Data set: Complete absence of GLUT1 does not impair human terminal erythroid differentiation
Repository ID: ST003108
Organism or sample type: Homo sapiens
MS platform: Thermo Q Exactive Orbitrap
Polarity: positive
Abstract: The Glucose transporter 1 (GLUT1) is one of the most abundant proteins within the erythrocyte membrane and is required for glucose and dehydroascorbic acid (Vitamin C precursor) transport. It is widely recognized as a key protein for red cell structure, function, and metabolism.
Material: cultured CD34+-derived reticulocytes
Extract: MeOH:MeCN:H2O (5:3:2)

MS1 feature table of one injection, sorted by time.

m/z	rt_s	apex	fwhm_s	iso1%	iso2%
229.180	91	1.1e4	8	-	-
97.077	91	1.0e4	15	-	-
184.058	91	9.7e3	9	-	-
119.082	91	9.2e3	4	-	-
115.051	91	8.9e3	13	-	-
760.220	91	8.7e3	7	-	-
103.087	91	8.6e3	5	-	-
629.195	91	7.9e3	19	-	-
110.009	91	5.0e4	58	-	-
200.972	91	4.9e4	54	-	-
167.977	91	4.6e4	42	-	-
150.027	91	1.7e4	50	-	-
389.111	91	1.5e4	42	-	-
143.070	91	1.4e4	46	-	-
149.953	91	1.3e4	17	-	-
526.953	91	8.8e3	10	-	-
142.086	91	8.8e3	4	-	-
324.217	91	8.7e3	15	-	-
138.066	91	8.4e3	5	-	-
199.169	92	1.2e4	36	-	-
241.216	92	1.1e4	34	-	-
197.103	92	9.3e3	8	-	-
83.022	92	7.8e3	7	-	-
88.024	92	4.5e4	41	-	-
137.987	92	3.0e4	42	-	-
138.986	92	3.0e4	40	-	-
536.165	92	2.2e4	53	-	-
520.139	92	9.7e3	7	-	-
628.194	93	1.7e4	49	-	-
171.102	93	1.5e4	46	-	-
702.213	93	1.5e4	50	-	-
97.040	93	1.3e4	41	-	-
156.042	93	1.1e4	18	-	-
155.070	93	8.7e3	8	-	-
743.194	93	8.1e3	16	-	-
151.950	93	8.0e3	7	-	-
159.965	94	1.3e4	28	-	-
667.176	94	1.3e4	37	-	-
137.082	94	8.2e3	7	-	-
372.101	94	3.5e4	62	-	-
170.096	94	2.2e4	61	-	-
195.993	94	1.3e4	42	-	-
142.939	94	1.1e4	12	-	-
289.966	94	1.1e4	6	-	-
183.102	94	9.5e3	30	-	-
89.072	94	9.4e3	18	-	-
703.213	94	9.3e3	31	-	-
584.088	94	8.2e3	3	-	-
161.096	95	1.1e4	36	-	-
90.977	95	9.6e3	14	-	-
71.530	95	9.1e3	5	-	-
157.974	95	8.7e3	7	-	-
163.075	95	8.3e3	12	-	-
355.069	95	3.1e4	61	-	-
384.967	95	1.4e4	30	-	-
464.130	95	1.2e4	34	-	-
229.180	95	1.1e4	5	-	-
430.041	95	1.0e4	10	-	-
238.129	95	9.3e3	9	-	-
128.107	95	8.8e3	6	-	-
183.138	95	8.7e3	6	-	-
133.101	95	8.1e3	13	-	-
130.966	96	1.5e5	50	-	-
362.985	96	6.8e4	34	-	-
139.963	96	3.4e4	52	-	-
167.055	96	2.5e4	57	-	-
144.982	96	1.9e4	58	-	-
142.962	96	1.9e4	43	-	-
606.919	96	1.2e4	7	-	-
130.123	96	1.2e4	33	-	-
299.079	96	9.8e3	29	-	-
222.112	97	2.5e5	57	15	-
224.128	97	1.8e5	32	13	-
159.969	97	1.1e5	49	-	-
341.003	97	7.7e4	33	-	-
148.977	97	4.9e4	45	-	-
333.569	97	4.6e4	5	22	-
225.016	97	4.5e4	35	-	-
69.046	97	3.7e4	59	-	-
171.993	97	2.9e4	52	-	-
163.940	97	2.9e4	36	-	-
135.945	97	2.6e4	42	-	-
157.122	97	2.5e4	61	-	-
89.941	97	1.8e4	45	-	-
758.221	97	1.4e4	43	-	-
137.132	97	1.2e4	43	-	-
233.078	97	1.1e4	9	-	-
87.506	97	1.1e4	10	-	-
148.060	97	1.1e4	9	-	-
195.099	97	1.0e4	21	-	-
146.961	97	9.5e3	6	-	-
239.237	97	9.3e3	17	-	-
481.956	97	8.4e3	5	-	-
117.935	97	2.6e4	49	-	-
171.138	97	1.6e4	49	-	-
182.118	97	1.4e4	6	-	-
86.506	97	1.1e4	24	-	-
330.073	97	1.1e4	3	-	-
174.957	97	9.4e3	4	-	-
88.969	97	9.0e3	4	-	-
308.091	98	1.4e5	10	10	-
156.966	98	2.9e4	49	-	-
164.920	98	1.7e4	15	-	-
200.201	98	1.6e4	45	-	-
177.112	98	1.4e4	9	-	-
208.944	98	1.3e4	36	-	-
126.956	98	1.3e4	36	-	-
91.058	98	1.2e4	13	-	-
508.188	98	9.5e3	4	-	-
141.066	98	8.4e3	6	-	-
128.951	98	1.9e5	55	-	-
304.066	98	1.8e5	3	11	-
186.956	98	1.2e5	47	-	-
286.055	98	6.3e4	3	-	-
240.180	98	5.4e4	10	-	-
279.159	98	5.3e4	74	-	-
276.071	98	5.2e4	3	-	-
176.972	98	3.5e4	42	-	-
238.107	98	2.8e4	8	-	-
161.970	98	2.3e4	33	-	-
145.954	98	2.2e4	25	-	-
236.938	98	2.1e4	41	-	-
184.097	98	2.0e4	9	-	-
88.113	98	1.8e4	6	-	-
140.962	98	1.7e4	10	-	-
258.074	98	1.5e4	10	-	-
145.930	98	1.5e4	43	-	-
139.050	98	1.3e4	28	-	-
107.951	98	1.3e4	41	-	-
207.005	98	1.1e4	28	-	-
152.047	98	1.0e4	9	-	-
212.149	98	9.8e3	8	-	-
186.185	98	9.3e3	9	-	-
213.185	98	9.3e3	8	-	-
135.081	98	8.0e3	6	-	-
91.028	98	7.3e3	4	-	-
129.935	98	7.2e3	4	-	-
242.100	99	1.8e5	7	-	-
102.128	99	5.0e4	7	-	-
206.139	99	2.7e4	4	-	-
234.097	99	2.4e4	5	-	-
107.050	99	1.7e4	43	-	-
140.107	99	1.6e4	2	-	-
140.071	99	1.0e4	2	-	-
210.112	99	7.7e4	3	-	-
233.150	99	4.8e4	2	-	-
203.139	99	1.3e4	3	-	-
87.005	100	2.1e5	53	-	-
178.123	100	2.0e5	2	-	-
247.166	100	1.8e5	3	-	-
485.358	100	1.7e5	2	-	-
173.078	100	5.9e4	2	-	-
72.938	100	3.6e4	54	-	-
116.144	100	2.7e4	2	-	-
221.170	100	1.7e5	1	-	-
236.128	100	4.5e4	2	-	-
621.193	101	2.6e5	1	-	-
621.569	101	2.4e5	1	-	-
710.507	101	2.3e5	2	-	-
434.780	101	1.9e5	1	-	-
258.170	101	1.7e5	1	-	-
252.677	101	1.6e5	1	-	-
309.174	101	1.5e5	1	-	-
230.140	101	7.9e4	2	-	-
116.053	101	6.7e4	51	-	-
201.109	101	2.4e4	4	-	-
223.488	101	2.4e5	2	36	-
116.071	101	2.1e5	5	-	-
229.155	101	1.5e5	2	-	-
193.138	101	1.1e5	3	18	-
235.185	101	8.4e4	2	-	-
166.086	101	7.4e4	2	-	-
131.974	101	7.3e4	52	-	-
238.662	101	6.7e4	2	-	-
170.081	101	6.5e4	2	-	-
120.081	101	6.5e4	2	-	-
445.138	101	5.7e4	2	-	-
392.148	101	5.1e4	2	-	-
162.076	101	4.9e4	5	-	-
157.083	101	4.8e4	2	-	-
88.005	101	4.6e4	22	-	-
202.107	101	4.4e4	10	-	-
122.097	101	4.1e4	2	-	-
238.913	101	3.8e4	2	-	-
250.144	101	3.2e4	2	-	-
100.012	101	2.9e4	10	-	-
199.988	101	2.8e4	14	-	-
165.983	101	2.3e4	52	-	-
292.102	101	2.1e4	2	-	-
274.092	101	1.9e4	2	-	-
126.968	101	1.9e4	16	-	-
315.134	101	2.5e5	1	-	-
176.074	101	2.3e5	2	-	-
146.060	101	2.3e5	1	-	-
78.000	101	1.2e5	12	-	-
89.060	101	8.7e4	3	-	-
151.097	101	7.9e4	3	-	-
132.102	101	6.9e4	3	-	-
184.058	101	6.8e4	5	-	-
241.153	101	6.5e4	2	-	-
123.117	101	6.1e4	4	-	-
111.969	101	6.1e4	48	-	-
97.515	101	5.5e4	48	-	-
140.068	101	5.4e4	53	-	-
200.092	101	5.0e4	3	-	-
122.027	101	4.9e4	4	-	-
111.044	101	4.9e4	3	-	-
143.959	101	4.8e4	54	-	-
143.094	101	4.3e4	2	-	-
86.097	101	4.0e4	3	-	-
150.128	101	3.5e4	3	-	-
127.112	101	2.9e4	61	-	-
114.964	101	2.4e4	50	-	-
124.039	101	2.3e4	60	-	-
138.995	101	2.2e4	6	-	-
186.981	101	2.1e4	7	-	-
231.120	102	9.8e4	2	-	-
100.076	102	7.1e4	66	-	-
99.014	102	4.4e4	5	-	-
335.106	102	4.1e4	2	-	-
127.076	102	3.2e4	34	-	-
119.014	102	2.1e4	4	-	-
408.180	102	2.1e5	2	-	-
574.310	102	1.1e5	3	-	-
140.071	102	7.9e4	2	-	-
99.081	102	7.8e4	3	-	-
195.077	102	7.7e4	2	-	-
380.256	103	2.3e5	15	20	-
347.124	103	2.2e5	3	18	-
202.180	103	1.1e5	2	-	-
152.071	103	1.0e5	3	-	-
143.107	103	5.0e4	3	-	-
110.061	103	4.9e4	2	-	-
151.024	103	3.9e4	4	-	-
264.269	103	2.3e4	2	-	-
225.110	103	1.0e5	2	-	-
80.050	103	7.5e4	20	-	-
115.076	103	6.7e4	2	-	-
167.107	103	6.2e4	4	-	-
125.096	103	4.0e4	3	-	-
156.102	103	3.7e4	3	-	-
168.066	103	3.5e4	4	-	-
114.092	104	2.7e5	3	-	-
166.050	104	2.3e5	2	-	-
90.527	104	2.0e5	7	-	-
159.084	104	2.0e5	4	-	-
138.055	104	1.8e5	2	-	-
658.159	104	1.5e5	1	-	-
253.165	104	1.5e5	2	-	-
113.060	104	8.7e4	1	-	-
160.043	104	8.4e4	2	-	-
98.014	104	5.4e4	6	-	-
110.522	104	4.8e4	3	-	-
151.112	104	2.8e4	2	-	-
658.960	104	8.3e4	2	-	-
657.960	104	6.4e4	2	-	-
631.295	104	2.8e5	1	-	-
631.169	104	2.7e5	2	-	-
658.741	104	2.6e5	2	-	-
658.524	104	2.5e5	1	-	-
631.086	104	2.2e5	1	84	-
631.337	104	2.1e5	2	-	-
688.411	104	1.9e5	2	-	-
631.377	104	1.9e5	2	-	-
658.786	104	1.8e5	1	-	-
631.128	104	1.7e5	1	-	-
606.004	104	1.5e5	2	-	-
658.872	104	1.5e5	1	-	-
605.963	104	1.5e5	1	-	-
606.124	104	1.4e5	2	-	-
658.438	104	1.2e5	3	-	-
605.923	104	9.4e4	2	-	-
245.186	104	7.1e4	2	-	-
688.365	105	2.5e5	1	-	-
149.023	105	2.5e5	71	-	-
688.684	105	2.4e5	2	-	-
721.097	105	2.3e5	2	105	-
658.829	105	2.2e5	3	-	-
757.351	105	2.0e5	2	-	-
757.453	105	1.9e5	2	-	-
721.145	105	1.9e5	2	105	-
688.775	105	1.8e5	2	-	-
684.684	105	1.7e5	1	-	-
215.126	105	1.7e5	1	-	-
757.152	105	1.6e5	3	-	-
721.050	105	1.5e5	1	180	-
753.130	105	1.4e5	1	-	-
796.895	105	1.2e5	1	-	-
688.321	105	1.1e5	2	-	-
348.723	105	1.1e5	1	-	-
688.868	105	9.1e4	2	-	-
722.152	105	8.4e4	1	-	-
91.040	105	6.8e4	3	-	-
239.176	105	5.6e4	3	-	-
797.106	105	1.9e5	2	-	-
797.213	105	1.8e5	1	-	-
797.054	105	1.7e5	2	-	-
170.118	105	1.6e5	1	-	-
797.266	105	1.5e5	1	-	-
796.949	105	1.5e5	2	-	-
171.138	105	1.3e5	2	-	-
462.191	105	1.1e5	1	-	-
757.102	105	1.0e5	3	-	-
118.032	105	8.7e4	4	-	-
140.082	105	8.3e4	3	-	-
198.076	105	7.7e4	4	-	-
73.533	105	6.3e4	11	-	-
752.987	105	5.4e4	2	-	-
841.335	105	1.0e5	2	-	-
841.444	105	8.3e4	2	-	-
890.825	105	8.1e4	2	-	-
251.125	105	6.9e4	2	-	-
841.555	105	6.5e4	2	-	-
90.009	105	4.5e4	5	-	-
201.160	106	1.9e5	1	-	-
905.005	106	1.0e5	1	-	-
363.238	106	7.2e4	3	-	-
186.149	106	2.5e5	1	-	-
213.142	106	1.9e5	3	-	-
385.220	106	1.5e5	3	23	-
377.746	106	1.2e5	1	-	-
470.131	106	6.8e4	3	67	-
474.676	106	5.5e4	4	-	-
123.117	107	2.1e5	2	-	-
81.521	107	1.4e5	11	-	-
107.086	107	8.9e4	5	-	-
377.045	107	6.9e4	1	-	-
245.138	107	6.6e4	2	-	-
136.076	107	6.3e4	2	-	-
83.086	107	5.2e4	10	-	-
345.227	107	5.0e4	2	-	-
154.086	107	4.9e4	3	-	-
378.139	107	4.3e4	2	-	-
76.040	107	4.1e4	7	-	-
302.102	107	3.9e4	2	-	-
209.078	107	3.9e4	2	-	-
267.120	107	3.6e4	4	-	-
157.086	107	3.5e4	2	-	-
239.125	107	2.7e4	3	-	-
321.131	107	2.7e5	2	-	-
124.076	107	1.5e5	2	-	-
135.081	107	1.3e5	2	-	-
299.149	107	1.2e5	2	-	-
165.076	107	1.0e5	2	-	-
183.102	107	8.6e4	7	-	-
184.133	107	6.7e4	2	-	-
257.168	107	6.1e4	3	-	-
87.005	107	5.9e4	5	-	-
112.519	107	5.8e4	9	-	-
123.041	107	5.6e4	8	-	-
255.120	107	5.2e4	2	-	-
116.107	107	4.5e4	4	-	-
169.977	107	2.6e4	6	-	-
133.975	107	2.6e4	7	-	-
114.965	107	2.0e4	6	-	-
111.044	107	2.0e4	2	-	-
110.522	107	1.2e5	3	-	-
169.086	107	4.4e4	6	-	-
133.927	107	3.2e4	8	-	-
119.086	107	2.3e4	4	-	-
301.141	107	1.8e4	3	-	-
194.115	108	1.6e5	2	-	-
469.124	108	1.6e5	2	43	-
102.034	108	1.6e5	7	-	-
172.133	108	1.6e5	2	-	-
155.107	108	1.1e5	2	-	-
247.108	108	9.4e4	2	-	-
155.070	108	7.8e4	2	-	-
441.246	108	6.6e4	3	-	-
584.264	108	5.6e4	2	-	-
160.043	108	5.3e4	2	-	-
185.154	108	3.8e4	2	-	-
297.082	108	3.5e4	12	-	-
151.075	108	3.1e4	3	-	-
113.060	108	2.8e4	6	-	-
74.061	108	2.6e4	7	-	-
167.013	108	2.5e4	6	-	-
228.232	108	2.5e4	12	-	-
137.988	108	2.4e4	8	-	-
142.111	108	2.4e4	11	-	-
223.180	108	2.4e4	3	-	-
119.090	108	2.4e4	10	-	-
241.180	108	2.2e4	4	-	-
79.022	108	2.0e4	3	-	-
99.045	108	1.8e4	4	-	-
127.076	108	7.0e4	5	-	-
123.044	108	4.1e4	2	-	-
181.084	108	3.6e4	2	-	-
130.050	108	3.3e4	10	-	-
119.014	108	2.7e4	9	-	-
225.111	108	2.2e4	4	-	-
841.115	108	1.7e4	2	-	-
251.185	109	2.7e5	2	-	-
182.081	109	2.5e5	2	-	-
171.102	109	7.5e4	4	-	-
211.094	109	4.5e4	2	-	-
255.058	109	3.2e4	6	-	-
230.140	109	3.1e4	11	-	-
295.152	109	3.0e4	3	-	-
91.058	109	2.6e4	5	-	-
